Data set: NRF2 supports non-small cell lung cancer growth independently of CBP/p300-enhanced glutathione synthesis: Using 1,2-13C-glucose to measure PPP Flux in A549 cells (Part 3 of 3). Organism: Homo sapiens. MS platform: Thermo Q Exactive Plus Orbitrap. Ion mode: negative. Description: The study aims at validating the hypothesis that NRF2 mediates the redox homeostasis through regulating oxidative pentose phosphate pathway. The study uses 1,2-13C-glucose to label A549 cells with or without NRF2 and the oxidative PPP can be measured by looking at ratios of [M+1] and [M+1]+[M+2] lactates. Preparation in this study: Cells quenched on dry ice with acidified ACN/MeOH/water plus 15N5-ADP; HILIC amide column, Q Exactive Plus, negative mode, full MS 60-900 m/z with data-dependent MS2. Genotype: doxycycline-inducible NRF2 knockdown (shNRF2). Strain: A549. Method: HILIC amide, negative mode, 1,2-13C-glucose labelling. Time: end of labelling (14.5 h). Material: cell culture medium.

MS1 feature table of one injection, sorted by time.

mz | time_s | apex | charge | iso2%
390.047 | 289 | 7.3e4 | - | -
252.979 | 289 | 9.4e4 | - | -
378.815 | 289 | 7.8e4 | - | -
136.891 | 289 | 7.1e4 | - | -
389.713 | 290 | 7.5e4 | - | -
135.944 | 290 | 5.4e5 | - | -
282.545 | 291 | 3.7e5 | - | -
288.291 | 291 | 1.8e5 | - | -
125.899 | 291 | 3.0e5 | - | -
249.101 | 291 | 9.7e4 | - | -
424.081 | 291 | 7.0e4 | - | -
117.928 | 291 | 1.2e6 | - | -
370.869 | 291 | 9.7e4 | - | -
158.988 | 291 | 8.7e4 | - | -
377.731 | 292 | 4.4e5 | - | -
384.724 | 292 | 3.6e5 | - | -
116.923 | 292 | 7.8e4 | - | -
566.096 | 292 | 3.0e5 | 1 | -
382.820 | 292 | 9.5e4 | - | -
384.389 | 292 | 4.1e5 | - | -
282.796 | 292 | 2.7e5 | - | -
385.058 | 292 | 1.6e5 | - | -
334.939 | 292 | 7.0e4 | - | -
195.905 | 293 | 1.1e6 | - | -
283.046 | 293 | 1.4e5 | - | -
297.153 | 293 | 1.1e5 | - | -
295.018 | 293 | 7.4e4 | - | -
566.598 | 293 | 2.0e5 | 2 | -
248.963 | 293 | 1.1e5 | - | -
577.088 | 293 | 8.8e4 | - | -
116.968 | 293 | 8.8e4 | - | -
141.070 | 293 | 8.2e4 | - | -
392.051 | 293 | 8.1e4 | - | -
377.396 | 293 | 1.0e6 | - | -
351.860 | 293 | 8.3e4 | - | -
270.889 | 294 | 8.8e4 | - | -
125.899 | 294 | 2.9e5 | - | -
378.065 | 294 | 1.7e5 | - | -
61.972 | 294 | 2.1e5 | - | -
288.542 | 294 | 1.2e5 | - | -
196.910 | 294 | 9.4e4 | - | -
116.888 | 294 | 7.5e4 | - | -
159.102 | 294 | 7.3e4 | - | -
121.040 | 295 | 7.3e4 | - | -
379.065 | 295 | 7.3e4 | - | -
391.717 | 295 | 8.4e4 | - | -
187.097 | 295 | 7.5e4 | - | -
184.937 | 295 | 7.3e4 | - | -
510.763 | 295 | 1.2e5 | - | -
122.023 | 295 | 7.4e4 | - | -
505.088 | 295 | 7.0e4 | - | -
233.924 | 296 | 1.3e5 | - | -
125.899 | 296 | 2.6e5 | - | -
372.320 | 296 | 8.1e4 | - | -
61.985 | 296 | 2.1e5 | - | -
154.996 | 296 | 6.9e4 | - | -
347.736 | 297 | 7.5e4 | - | -
146.965 | 297 | 6.7e5 | - | -
378.564 | 297 | 8.8e4 | - | -
169.877 | 297 | 2.3e5 | - | -
140.985 | 297 | 2.1e5 | - | -
61.989 | 297 | 9.3e4 | - | -
123.901 | 298 | 8.6e5 | - | -
120.021 | 298 | 4.7e5 | - | -
292.892 | 298 | 1.7e5 | - | -
116.923 | 298 | 8.6e4 | - | -
155.063 | 298 | 8.4e4 | - | -
274.881 | 298 | 1.4e5 | - | -
218.999 | 298 | 1.2e5 | - | -
222.968 | 298 | 8.8e4 | - | -
237.364 | 299 | 7.4e4 | - | -
228.704 | 299 | 7.3e4 | - | -
271.547 | 299 | 8.2e4 | - | -
61.971 | 299 | 2.2e5 | - | -
137.026 | 300 | 8.4e4 | - | -
125.899 | 300 | 3.5e5 | - | -
210.900 | 301 | 1.1e5 | - | -
169.877 | 301 | 2.6e5 | - | -
311.169 | 301 | 1.8e5 | - | -
379.065 | 301 | 9.0e4 | - | -
116.933 | 301 | 4.8e5 | - | -
314.930 | 301 | 3.0e5 | - | -
133.013 | 302 | 2.3e5 | - | -
391.908 | 302 | 2.3e5 | - | -
248.960 | 302 | 1.1e5 | - | -
116.923 | 302 | 7.8e4 | - | -
125.899 | 303 | 3.6e5 | - | -
383.568 | 303 | 1.4e5 | - | -
365.064 | 303 | 8.9e4 | - | -
94.979 | 303 | 1.1e6 | - | -
288.909 | 303 | 1.4e5 | - | -
210.931 | 303 | 4.9e5 | - | -
209.934 | 303 | 1.6e5 | - | -
248.845 | 303 | 9.2e4 | - | -
116.886 | 303 | 8.2e4 | - | -
140.961 | 303 | 7.4e4 | - | -
216.899 | 303 | 7.3e4 | - | -
116.933 | 304 | 5.0e5 | - | -
250.981 | 304 | 2.4e5 | - | -
316.982 | 304 | 8.0e4 | - | -
410.585 | 304 | 7.7e4 | - | -
116.970 | 304 | 7.3e4 | - | -
371.393 | 304 | 6.9e4 | - | -
118.926 | 304 | 3.4e5 | - | -
125.899 | 305 | 2.6e5 | - | -
155.063 | 305 | 9.1e4 | - | -
249.099 | 305 | 8.0e4 | - | -
141.070 | 305 | 7.3e4 | - | -
208.934 | 306 | 1.2e6 | - | -
284.920 | 306 | 8.6e4 | - | -
388.813 | 306 | 1.2e5 | - | -
85.998 | 306 | 1.1e5 | - | -
135.944 | 306 | 6.2e5 | - | -
140.985 | 306 | 2.1e5 | - | -
120.021 | 307 | 3.1e5 | - | -
407.082 | 307 | 7.5e4 | - | -
250.695 | 307 | 7.3e4 | - | -
382.820 | 307 | 8.3e4 | - | -
116.923 | 307 | 7.1e4 | - | -
248.847 | 308 | 8.8e4 | - | -
137.026 | 308 | 9.4e4 | - | -
136.990 | 309 | 4.2e5 | - | -
389.063 | 309 | 1.3e5 | - | -
378.564 | 309 | 8.1e4 | - | -
217.106 | 309 | 8.1e4 | - | -
130.930 | 309 | 7.6e4 | - | -
114.935 | 309 | 1.1e6 | - | -
78.958 | 309 | 4.0e5 | - | -
116.923 | 309 | 8.0e4 | - | -
311.902 | 309 | 7.1e4 | - | -
112.954 | 309 | 4.7e5 | - | -
125.899 | 309 | 3.1e5 | - | -
298.060 | 309 | 7.6e4 | - | -
267.054 | 309 | 7.4e4 | - | -
116.933 | 310 | 5.1e5 | - | -
161.913 | 310 | 9.9e4 | - | -
143.020 | 310 | 9.6e4 | - | -
155.064 | 310 | 8.6e4 | - | -
95.951 | 310 | 4.9e5 | - | -
383.066 | 310 | 2.7e5 | - | -
383.317 | 310 | 2.6e5 | - | -
511.759 | 310 | 1.2e5 | - | -
249.101 | 310 | 9.6e4 | - | -
116.969 | 310 | 8.3e4 | - | -
248.987 | 310 | 1.1e5 | - | -
72.992 | 310 | 1.6e5 | - | -
219.007 | 310 | 1.6e5 | - | -
303.013 | 310 | 1.4e5 | - | -
125.899 | 311 | 3.1e5 | - | -
137.026 | 311 | 7.7e4 | - | -
511.091 | 311 | 1.8e5 | - | -
248.963 | 312 | 8.9e4 | - | -
155.064 | 312 | 8.1e4 | - | -
125.899 | 312 | 2.9e5 | - | -
120.021 | 312 | 2.4e5 | - | -
511.425 | 312 | 1.6e5 | - | -
279.000 | 312 | 1.3e5 | - | -
94.979 | 313 | 1.1e6 | - | -
154.939 | 313 | 8.5e4 | - | -
255.196 | 313 | 7.1e4 | - | -
310.902 | 313 | 2.5e5 | - | -
355.978 | 313 | 2.2e5 | - | -
116.887 | 313 | 7.3e4 | - | -
125.899 | 313 | 2.6e5 | - | -
134.864 | 313 | 8.1e4 | - | -
176.843 | 314 | 7.8e4 | - | -
248.960 | 314 | 9.4e4 | - | -
371.059 | 314 | 8.8e4 | - | -
116.923 | 314 | 7.1e4 | - | -
94.979 | 314 | 1.0e6 | - | -
155.063 | 314 | 9.5e4 | - | -
125.899 | 315 | 2.6e5 | - | -
148.906 | 315 | 8.9e4 | - | -
141.070 | 315 | 7.4e4 | - | -
313.931 | 315 | 1.2e6 | - | -
147.029 | 315 | 1.4e5 | - | -
388.562 | 315 | 1.3e5 | - | -
383.568 | 316 | 1.9e5 | - | -
217.011 | 316 | 1.4e5 | - | -
273.891 | 316 | 7.7e4 | - | -
95.980 | 316 | 7.5e4 | - | -
181.013 | 316 | 7.1e4 | - | -
173.003 | 316 | 1.7e5 | - | -
250.361 | 316 | 1.1e5 | - | -
154.996 | 316 | 7.3e4 | - | -
220.971 | 316 | 1.7e5 | - | -
154.940 | 316 | 8.0e4 | - | -
94.979 | 316 | 1.1e6 | - | -
137.939 | 316 | 2.7e5 | - | -
234.921 | 317 | 9.4e4 | - | -
279.997 | 317 | 9.1e4 | - | -
121.029 | 317 | 4.9e5 | - | -
116.968 | 317 | 8.1e4 | - | -
61.032 | 318 | 7.3e4 | - | -
136.990 | 318 | 3.8e5 | - | -
129.018 | 318 | 1.2e5 | - | -
61.019 | 318 | 1.9e5 | - | -
130.956 | 318 | 1.1e5 | - | -
248.960 | 318 | 9.2e4 | - | -
132.867 | 319 | 1.4e5 | - | -
